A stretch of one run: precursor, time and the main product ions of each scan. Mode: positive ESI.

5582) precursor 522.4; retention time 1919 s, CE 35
184.1:41 346.1:4 504.4:100

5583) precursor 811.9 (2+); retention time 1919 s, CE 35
666.2:18 666.9:9 680.2:53 681.0:22 722.8:13 723.5:7 736.9:100 737.9:9 788.5:17 793.7:9 1164.6:10 1165.6:18 1166.5:9 1222.5:10

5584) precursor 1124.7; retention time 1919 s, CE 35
863.5:4 864.5:3 949.6:2 994.6:5 995.6:7 1037.5:2 1038.6:7 1065.6:69 1066.6:100 1067.6:7 1095.6:2 1096.7:3 1105.6:15 1106.6:23

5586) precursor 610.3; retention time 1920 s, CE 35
174.1:4 195.2:18 236.2:10 365.2:14 366.3:5 368.2:12 397.2:100 398.3:23 436.1:15 448.2:98 449.2:26 577.2:24 578.3:9 592.4:4

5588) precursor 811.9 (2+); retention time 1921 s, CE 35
666.2:24 667.0:10 680.3:69 681.0:25 722.8:17 728.1:10 736.8:100 737.5:34 788.6:20 793.6:10 1164.5:10 1165.5:26 1166.5:10 1222.5:12

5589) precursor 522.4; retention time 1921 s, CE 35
184.1:42 346.0:4 504.3:100

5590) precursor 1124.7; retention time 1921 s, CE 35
863.4:2 864.4:4 899.4:2 994.7:4 995.6:8 1037.6:2 1038.6:7 1062.6:2 1065.6:36 1066.6:100 1067.6:5 1096.6:3 1105.5:8 1106.5:25

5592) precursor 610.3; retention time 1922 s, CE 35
195.1:18 236.2:11 365.2:14 366.2:5 368.2:11 397.2:100 398.1:26 434.2:3 436.2:10 448.2:100 449.3:23 577.2:22 578.2:9 592.3:3

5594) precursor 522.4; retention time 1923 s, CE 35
184.2:37 346.0:2 504.4:100

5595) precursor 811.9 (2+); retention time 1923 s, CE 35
666.2:20 667.0:9 680.2:59 681.0:22 722.8:14 728.1:9 736.8:100 737.5:35 788.2:13 789.0:8 1164.6:13 1165.5:23 1166.5:11 1222.5:13

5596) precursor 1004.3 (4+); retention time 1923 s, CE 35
871.3:45 907.0:60 944.1:47 949.0:37 957.6:100 1050.1:46 1063.7:60 1100.5:34 1113.3:28 1135.8:29 1141.7:74 1170.3:79 1205.7:31 1241.1:37

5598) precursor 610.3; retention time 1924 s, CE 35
174.1:3 195.1:18 236.2:9 365.2:14 366.2:5 368.2:11 397.2:97 398.2:24 436.0:12 448.2:100 449.2:23 577.2:20 578.2:7 592.3:3

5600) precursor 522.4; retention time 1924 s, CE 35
184.1:39 346.1:3 504.3:100

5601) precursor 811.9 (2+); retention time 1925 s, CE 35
666.2:23 667.0:13 680.2:72 681.0:29 722.8:16 723.5:9 736.7:100 737.5:57 788.6:23 1066.4:9 1164.4:11 1165.5:27 1166.5:11 1222.5:15

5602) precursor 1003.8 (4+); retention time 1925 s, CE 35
765.5:20 857.1:20 871.5:40 907.1:52 944.0:37 957.6:73 985.1:36 1049.8:28 1063.5:45 1100.5:29 1141.7:69 1170.2:100 1205.5:33 1240.9:20

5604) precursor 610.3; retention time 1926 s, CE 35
174.2:3 195.1:17 236.2:9 336.3:4 365.2:14 366.2:5 368.2:9 397.2:96 398.3:22 436.1:12 448.2:100 449.2:21 577.2:25 578.3:8

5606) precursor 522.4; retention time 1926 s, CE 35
184.2:38 346.2:3 504.3:100

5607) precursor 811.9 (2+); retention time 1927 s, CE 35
666.2:23 667.0:12 680.2:69 681.0:37 723.0:31 736.7:100 737.5:64 788.6:25 793.6:13 1066.4:11 1164.5:9 1165.5:29 1166.5:13 1222.6:14

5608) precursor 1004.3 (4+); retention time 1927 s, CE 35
757.5:18 828.3:21 837.3:30 871.5:56 906.8:47 957.6:94 1050.1:48 1063.8:22 1100.5:35 1141.6:46 1170.1:100 1205.5:28 1206.2:22 1241.2:35

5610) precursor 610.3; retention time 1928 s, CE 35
195.1:16 236.1:8 365.3:16 366.4:6 368.2:12 397.2:100 398.3:26 434.2:4 436.2:11 448.2:94 449.3:21 577.2:21 578.2:8 592.3:3

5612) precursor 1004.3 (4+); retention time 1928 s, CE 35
837.4:21 865.8:24 906.9:43 944.0:24 957.5:100 1050.0:32 1063.6:38 1101.1:23 1127.1:31 1141.7:63 1170.1:88 1205.6:29 1240.9:28 1241.8:28

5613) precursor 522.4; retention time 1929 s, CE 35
184.2:41 346.2:4 504.3:100

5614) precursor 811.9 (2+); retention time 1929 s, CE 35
666.2:23 667.0:10 680.2:66 681.0:32 723.1:22 728.1:9 736.7:100 737.4:51 788.6:19 793.6:9 1164.5:11 1165.5:24 1166.5:10 1222.6:13

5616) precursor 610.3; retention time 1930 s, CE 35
174.2:3 195.1:18 236.2:10 365.2:14 366.2:6 368.3:12 397.3:99 398.3:24 436.1:14 437.2:3 448.2:100 449.2:24 577.2:24 578.2:9

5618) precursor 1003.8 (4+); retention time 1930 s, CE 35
837.5:46 871.4:35 906.9:57 957.4:100 1047.4:34 1050.0:49 1063.4:50 1064.2:30 1100.4:47 1113.1:33 1136.0:51 1141.5:88 1170.1:98 1241.2:69

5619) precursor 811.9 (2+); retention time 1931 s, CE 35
666.2:22 680.2:76 680.9:42 722.8:16 728.0:13 736.7:100 737.5:65 788.5:22 793.7:13 1066.4:12 1164.7:14 1165.6:27 1166.6:15 1222.5:17

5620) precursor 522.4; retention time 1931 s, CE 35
184.2:38 346.2:3 504.3:100

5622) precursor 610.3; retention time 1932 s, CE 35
174.1:3 195.1:18 236.1:9 365.2:14 366.1:4 368.2:10 397.2:89 398.2:22 434.2:3 436.1:12 448.2:100 449.2:24 577.2:21 578.2:9

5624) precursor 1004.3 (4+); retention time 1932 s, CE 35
837.3:23 871.5:58 906.8:51 943.9:30 957.4:78 1050.0:29 1063.7:47 1113.4:34 1136.4:33 1141.4:38 1142.2:37 1170.3:100 1205.6:34 1241.4:46

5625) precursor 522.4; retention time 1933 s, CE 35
184.2:36 346.2:2 504.4:100

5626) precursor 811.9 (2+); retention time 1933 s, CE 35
666.2:23 667.0:19 680.1:64 680.9:51 723.1:33 736.7:100 737.4:99 788.6:27 794.2:11 1066.5:13 1164.4:12 1165.4:29 1166.5:20 1222.5:15

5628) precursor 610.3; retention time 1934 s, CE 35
174.2:3 195.1:20 224.2:3 236.1:9 365.2:14 366.3:6 368.2:10 397.2:100 398.2:22 436.2:12 448.2:99 449.2:22 577.2:23 578.3:8

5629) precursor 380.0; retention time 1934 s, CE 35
310.1:7 311.2:32 312.0:100

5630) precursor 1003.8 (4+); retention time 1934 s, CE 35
828.5:18 837.4:48 866.0:24 871.6:46 907.0:47 957.7:100 984.2:18 1063.6:39 1100.4:37 1141.5:48 1170.1:99 1170.8:27 1205.5:27 1241.2:33

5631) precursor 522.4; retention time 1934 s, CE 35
184.1:36 346.1:3 504.3:100

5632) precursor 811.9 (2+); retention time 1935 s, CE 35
666.2:16 666.9:9 680.2:42 681.0:25 722.7:9 723.5:7 737.0:100 737.9:7 788.6:15 1066.4:6 1164.7:9 1165.5:13 1166.5:8 1222.5:7

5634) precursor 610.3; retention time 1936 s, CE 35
174.2:3 195.2:18 236.1:9 365.2:14 366.2:5 368.2:10 397.2:96 398.3:25 436.1:14 448.2:100 449.2:21 577.2:23 578.2:10 592.2:3

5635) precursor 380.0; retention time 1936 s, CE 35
310.1:11 311.2:40 312.0:100

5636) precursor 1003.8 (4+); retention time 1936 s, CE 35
837.2:40 866.0:28 871.5:56 906.9:44 944.0:25 957.5:100 1050.1:35 1063.7:31 1113.2:24 1136.0:25 1141.5:29 1142.1:45 1170.2:75 1241.4:59

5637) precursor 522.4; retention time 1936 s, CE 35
184.2:41 346.1:3 504.3:100

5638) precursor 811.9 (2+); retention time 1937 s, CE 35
666.2:26 667.0:12 680.2:69 681.0:37 723.0:27 736.7:100 737.5:57 788.3:18 789.0:10 793.5:13 1066.5:10 1164.5:13 1165.5:22 1222.5:13

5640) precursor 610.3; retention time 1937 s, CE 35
174.2:4 195.2:17 236.2:9 365.2:16 366.3:4 368.1:10 397.2:98 398.2:25 436.1:14 437.2:3 448.2:100 449.2:21 577.2:22 578.3:8

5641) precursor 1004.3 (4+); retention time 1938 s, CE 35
871.5:37 894.6:25 906.9:30 907.6:19 943.8:32 957.6:91 1050.2:31 1063.7:56 1100.4:26 1141.4:44 1170.2:100 1205.7:40 1241.1:20 1242.1:26

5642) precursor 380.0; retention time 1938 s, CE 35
310.0:9 311.2:43 312.0:100

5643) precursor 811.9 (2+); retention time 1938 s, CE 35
666.2:15 667.1:8 680.2:41 681.0:26 722.8:12 723.5:7 737.0:100 737.9:9 788.6:16 1066.4:8 1164.6:10 1165.5:15 1166.5:10 1222.5:10

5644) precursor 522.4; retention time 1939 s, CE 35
184.1:40 346.1:4 504.3:100

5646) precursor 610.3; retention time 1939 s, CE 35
195.1:18 236.2:8 348.2:3 365.2:13 366.4:6 368.2:10 397.2:100 398.2:22 436.1:15 448.2:95 449.3:23 577.2:24 578.3:7 592.3:3

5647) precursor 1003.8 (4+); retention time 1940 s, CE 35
801.9:24 837.4:28 871.5:43 907.1:71 944.0:32 957.5:95 1050.1:33 1063.7:46 1100.3:19 1113.2:17 1141.5:56 1170.1:100 1205.7:53 1241.0:31

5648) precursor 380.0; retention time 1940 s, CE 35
310.0:8 311.0:26 311.9:100

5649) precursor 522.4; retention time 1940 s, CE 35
184.1:38 346.1:2 504.3:100

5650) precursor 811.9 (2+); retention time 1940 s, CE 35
666.2:13 667.0:11 680.3:52 681.0:24 722.7:10 723.5:11 737.0:100 737.8:10 788.5:18 1066.4:7 1164.6:8 1165.5:16 1166.4:10 1222.5:9

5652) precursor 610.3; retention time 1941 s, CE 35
174.1:3 195.1:16 236.1:9 365.2:13 366.2:5 368.3:8 397.2:97 398.3:24 434.1:3 436.1:9 448.2:100 449.1:24 577.2:21 578.3:8

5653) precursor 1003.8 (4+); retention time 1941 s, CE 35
837.3:24 865.9:23 871.5:15 943.9:25 957.5:75 1050.1:36 1063.7:54 1100.5:23 1136.0:16 1141.5:41 1170.2:100 1205.6:18 1241.1:26 1242.2:20

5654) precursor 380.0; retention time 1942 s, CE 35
310.0:7 311.0:27 312.0:100

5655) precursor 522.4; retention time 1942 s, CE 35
184.2:37 346.1:3 504.3:100

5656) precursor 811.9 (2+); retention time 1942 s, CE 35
666.2:29 667.0:11 680.2:68 681.0:39 723.0:28 736.7:100 737.5:62 788.3:17 789.1:12 1066.4:10 1164.5:10 1165.5:28 1166.4:16 1222.5:12

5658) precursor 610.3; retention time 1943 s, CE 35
174.2:4 195.2:20 224.2:3 236.2:9 365.2:14 366.3:6 368.2:12 397.3:100 398.3:22 436.2:12 448.2:93 449.2:21 577.3:24 578.3:8

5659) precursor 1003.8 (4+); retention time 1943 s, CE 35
837.6:35 865.8:23 871.5:48 907.0:52 957.6:77 1049.9:26 1063.5:48 1100.6:28 1127.0:22 1135.8:30 1141.6:71 1170.1:100 1205.7:33 1241.1:32

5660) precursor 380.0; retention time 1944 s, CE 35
310.1:11 311.2:41 312.0:100

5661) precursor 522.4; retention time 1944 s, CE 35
184.2:38 346.2:3 504.3:100

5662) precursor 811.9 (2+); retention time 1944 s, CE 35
666.2:23 667.1:9 680.2:63 681.0:31 723.1:19 736.8:100 737.5:35 788.5:21 793.6:12 1066.4:11 1164.6:13 1165.5:23 1166.4:10 1222.5:16

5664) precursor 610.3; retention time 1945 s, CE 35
174.1:3 195.1:17 224.2:3 236.1:10 365.2:12 366.2:6 368.1:13 397.2:99 398.2:24 436.1:12 448.2:100 449.2:23 577.2:24 578.2:9

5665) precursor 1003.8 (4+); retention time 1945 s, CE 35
865.9:36 871.5:41 906.9:53 957.4:100 1049.9:53 1112.8:27 1126.9:28 1135.9:30 1141.8:68 1170.0:79 1170.7:44 1192.5:30 1205.6:24 1241.1:31

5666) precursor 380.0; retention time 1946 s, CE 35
310.1:12 311.2:42 312.0:100

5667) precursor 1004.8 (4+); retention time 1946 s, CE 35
837.5:35 871.7:48 907.0:25 907.7:23 944.2:23 957.7:100 1050.1:23 1064.2:27 1101.2:25 1141.4:24 1142.2:52 1169.9:40 1170.7:68 1242.0:33

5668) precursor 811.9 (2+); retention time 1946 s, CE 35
666.3:17 680.2:45 681.0:27 722.8:13 737.0:100 737.9:9 788.3:8 789.1:9 793.6:8 1066.4:9 1164.4:9 1165.5:19 1166.5:7 1222.5:11

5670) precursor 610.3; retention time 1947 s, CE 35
174.2:3 195.1:20 236.2:8 365.2:13 366.3:6 368.2:11 369.2:3 397.2:100 398.2:26 436.2:13 448.1:92 449.2:29 577.2:23 578.3:11

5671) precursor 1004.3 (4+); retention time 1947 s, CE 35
837.6:26 871.4:46 907.0:68 943.8:18 957.4:83 958.1:28 1050.0:37 1063.8:30 1100.5:30 1113.1:18 1127.0:19 1141.6:54 1170.1:100 1241.1:26

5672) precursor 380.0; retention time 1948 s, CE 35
310.1:11 311.2:42 312.0:100

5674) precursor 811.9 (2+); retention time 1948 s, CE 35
666.2:24 667.0:16 680.2:84 681.0:46 722.7:19 723.5:19 736.7:100 737.4:69 788.6:31 793.8:17 1164.4:12 1165.4:27 1166.4:16 1222.5:18

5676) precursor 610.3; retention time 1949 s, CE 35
195.1:16 236.1:9 365.2:14 366.2:5 368.2:12 397.2:99 398.2:22 436.1:14 437.1:3 448.2:100 449.2:24 577.2:24 578.2:7 592.2:3

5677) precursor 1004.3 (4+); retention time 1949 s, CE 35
856.8:33 865.8:33 871.3:45 907.0:48 957.6:79 970.1:49 984.5:42 1049.8:36 1063.6:46 1100.6:43 1141.6:59 1170.1:100 1205.8:54 1241.0:39

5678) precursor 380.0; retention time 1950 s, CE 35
310.0:8 311.1:36 311.9:100

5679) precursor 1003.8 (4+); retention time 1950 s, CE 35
667.5:44 757.2:41 884.8:55 984.9:61 1015.8:85 1068.1:42 1069.4:45 1141.7:36 1158.7:78 1161.3:63 1170.0:51 1192.6:51 1205.6:38 1355.8:100

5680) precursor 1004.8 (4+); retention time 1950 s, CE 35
837.6:35 871.7:50 907.2:50 957.7:100 958.7:38 1050.7:39 1064.0:36 1100.7:38 1141.8:58 1142.6:35 1170.3:81 1171.1:50 1205.9:30 1242.2:35

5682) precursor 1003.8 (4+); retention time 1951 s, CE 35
765.3:23 837.3:20 907.1:49 957.6:100 1050.0:31 1063.7:45 1100.4:30 1101.1:22 1113.1:30 1141.5:47 1169.9:43 1170.6:20 1205.5:37 1241.2:29

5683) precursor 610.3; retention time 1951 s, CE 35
174.1:4 195.1:18 236.2:10 336.2:3 365.2:15 366.2:6 368.2:10 397.2:99 398.2:27 436.2:13 448.2:100 449.2:26 577.2:26 578.3:9

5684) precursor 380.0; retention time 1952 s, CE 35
310.1:14 311.1:42 311.9:100

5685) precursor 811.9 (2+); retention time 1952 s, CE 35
665.9:7 666.6:16 680.2:50 681.0:25 723.0:19 728.1:7 736.4:15 737.1:100 788.4:14 1066.4:8 1164.5:10 1165.5:17 1166.5:7 1222.5:10

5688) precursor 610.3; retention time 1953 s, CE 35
174.1:3 195.2:18 236.3:9 365.2:15 366.3:5 368.1:11 397.2:100 398.3:25 436.1:12 437.2:4 448.2:99 449.3:26 577.2:21 578.3:10

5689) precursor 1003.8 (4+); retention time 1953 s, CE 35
871.5:85 907.2:80 957.6:94 984.4:37 1049.9:41 1063.6:37 1100.4:36 1135.9:40 1141.7:91 1170.0:100 1170.7:64 1205.5:30 1241.1:32 1242.0:37

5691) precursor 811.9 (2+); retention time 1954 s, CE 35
666.3:22 667.0:9 680.3:69 681.0:23 722.8:17 723.5:9 736.7:100 737.5:49 788.5:22 794.0:9 1066.4:10 1164.4:9 1165.5:25 1222.5:14

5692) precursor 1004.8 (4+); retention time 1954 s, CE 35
838.0:33 866.1:27 871.6:54 907.1:61 944.0:28 957.7:81 1050.5:29 1064.2:38 1100.7:49 1141.7:65 1170.3:100 1171.2:55 1241.3:40 1242.3:30

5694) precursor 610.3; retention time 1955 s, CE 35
174.2:3 195.2:16 236.2:8 348.3:3 365.2:13 366.2:4 368.2:13 397.3:100 398.4:23 436.1:14 448.2:100 449.3:21 577.2:24 578.4:8

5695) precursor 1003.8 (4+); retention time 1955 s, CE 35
837.4:37 865.9:16 871.4:21 906.9:43 943.9:21 957.7:73 1050.1:37 1063.5:36 1100.5:29 1141.4:29 1142.1:29 1170.2:100 1205.7:18 1241.0:38

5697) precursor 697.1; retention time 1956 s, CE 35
260.1:10 299.1:2 330.1:15 345.1:100 353.0:13

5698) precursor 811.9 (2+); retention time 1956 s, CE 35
666.3:26 667.0:11 680.2:75 681.0:31 723.0:25 736.7:100 737.4:54 788.5:22 793.7:11 1066.5:11 1164.4:11 1165.5:25 1166.5:12 1222.5:11

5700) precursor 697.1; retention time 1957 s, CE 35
260.1:9 299.1:2 330.1:12 335.1:2 345.0:100 353.0:13

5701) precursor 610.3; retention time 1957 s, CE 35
174.1:3 195.1:18 236.2:9 365.3:13 366.4:5 368.2:12 397.2:100 398.2:23 434.2:4 436.1:13 448.2:98 449.2:21 577.3:26 578.3:8

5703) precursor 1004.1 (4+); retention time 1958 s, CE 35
815.1:44 837.4:47 865.9:46 907.2:45 943.8:48 957.5:100 1014.2:52 1049.9:68 1063.6:45 1071.6:60 1141.7:41 1170.0:99 1170.7:41 1205.4:53

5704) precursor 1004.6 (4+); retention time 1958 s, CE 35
765.6:25 837.6:27 871.4:25 872.1:20 907.5:19 944.0:36 957.7:66 1063.6:37 1100.5:26 1141.5:33 1142.1:43 1170.3:100 1205.8:35 1241.3:49

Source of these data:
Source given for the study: Spinacia oleracea
Instrument: LTQ-FT (Thermo Fisher Scientific)
This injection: tissue: leaf; treatment: UV cut film; cultivar: Kanaji; organism: Spinacia oleracea
